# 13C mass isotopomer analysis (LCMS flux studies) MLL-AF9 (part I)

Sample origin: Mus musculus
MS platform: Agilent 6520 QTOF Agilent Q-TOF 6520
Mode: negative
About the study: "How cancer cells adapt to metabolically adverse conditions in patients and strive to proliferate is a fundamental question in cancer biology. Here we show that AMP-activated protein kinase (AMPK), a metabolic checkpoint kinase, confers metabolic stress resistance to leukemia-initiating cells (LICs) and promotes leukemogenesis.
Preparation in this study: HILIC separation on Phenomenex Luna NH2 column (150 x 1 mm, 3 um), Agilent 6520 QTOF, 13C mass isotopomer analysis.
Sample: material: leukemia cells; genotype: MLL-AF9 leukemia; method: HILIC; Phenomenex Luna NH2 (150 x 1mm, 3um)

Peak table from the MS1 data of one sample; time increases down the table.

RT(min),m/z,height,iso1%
3.40,768.540,1.7e3,-
3.40,329.091,1.6e3,-
3.40,475.241,1.5e3,-
3.40,708.493,1.3e3,-
3.42,447.133,3.3e3,-
3.42,167.037,2.4e3,-
3.42,535.306,2.2e3,-
3.42,792.545,1.8e3,-
3.42,783.533,1.7e3,-
3.42,429.329,1.4e3,-
3.42,516.325,1.4e3,-
3.42,673.486,1.3e3,-
3.44,531.274,4.1e3,38
3.44,232.923,2.8e3,-
3.44,839.536,1.9e3,-
3.44,658.422,1.9e3,-
3.44,330.919,1.6e3,-
3.44,706.509,1.5e3,-
3.44,724.507,1.3e3,-
3.44,809.544,1.3e3,-
3.45,452.340,4.1e3,-
3.45,258.920,3.9e3,-
3.45,391.354,3.3e3,42
3.45,257.061,2.7e3,-
3.45,343.229,2.5e3,-
3.45,409.370,2.0e3,42
3.45,848.623,1.9e3,-
3.45,633.476,1.4e3,-
3.45,414.255,1.4e3,-
3.47,447.336,6.0e3,30
3.47,782.532,2.6e3,-
3.47,888.537,2.6e3,70
3.47,451.225,2.1e3,-
3.47,533.286,2.0e3,-
3.47,368.248,2.0e3,-
3.47,439.275,1.5e3,-
3.47,688.615,1.3e3,-
3.47,381.215,1.3e3,-
3.49,779.524,2.3e3,-
3.49,261.056,1.7e3,-
3.49,696.176,1.4e3,-
3.49,484.393,1.3e3,-
3.49,602.475,1.3e3,-
3.50,413.248,4.7e3,-
3.50,327.031,3.5e3,22
3.50,172.957,2.6e3,-
3.50,710.519,2.4e3,-
3.50,443.232,2.0e3,39
3.50,829.285,1.8e3,-
3.50,208.933,1.8e3,-
3.50,411.379,1.8e3,-
3.50,497.287,1.3e3,-
3.50,734.530,1.3e3,-
3.52,449.222,4.4e3,-
3.52,733.537,2.5e3,-
3.52,760.539,2.2e3,-
3.52,732.519,1.8e3,-
3.52,753.551,1.6e3,-
3.52,371.060,1.4e3,-
3.52,664.605,1.4e3,-
3.52,229.203,1.3e3,-
3.52,411.314,1.3e3,-
3.54,258.057,6.0e3,-
3.54,838.533,3.4e3,-
3.54,193.053,2.1e3,-
3.54,515.278,1.5e3,-
3.54,697.173,1.5e3,-
3.54,225.184,1.3e3,-
3.55,737.513,5.9e3,-
3.55,846.643,3.7e3,-
3.55,389.293,2.9e3,-
3.55,610.416,2.4e3,41
3.55,666.600,2.3e3,-
3.55,751.526,1.6e3,-
3.55,581.074,1.6e3,-
3.55,716.499,1.3e3,-
3.55,293.184,1.3e3,-
3.57,759.540,4.1e3,-
3.57,396.277,2.7e3,-
3.57,677.544,2.0e3,-
3.57,359.227,1.9e3,-
3.57,742.523,1.8e3,-
3.57,274.051,1.7e3,-
3.57,530.299,1.4e3,-
3.57,729.549,1.3e3,-
3.59,213.185,6.2e3,16
3.59,357.204,4.1e3,-
3.59,320.225,2.7e3,-
3.59,825.568,2.6e3,38
3.59,383.343,1.5e3,-
3.60,660.571,4.5e3,-
3.60,847.550,2.6e3,-
3.60,847.639,2.5e3,-
3.60,647.464,2.0e3,-
3.60,724.514,2.0e3,69
3.60,466.152,1.8e3,-
3.60,804.522,1.8e3,-
3.60,517.147,1.6e3,-
3.60,713.188,1.6e3,-
3.60,706.501,1.4e3,-
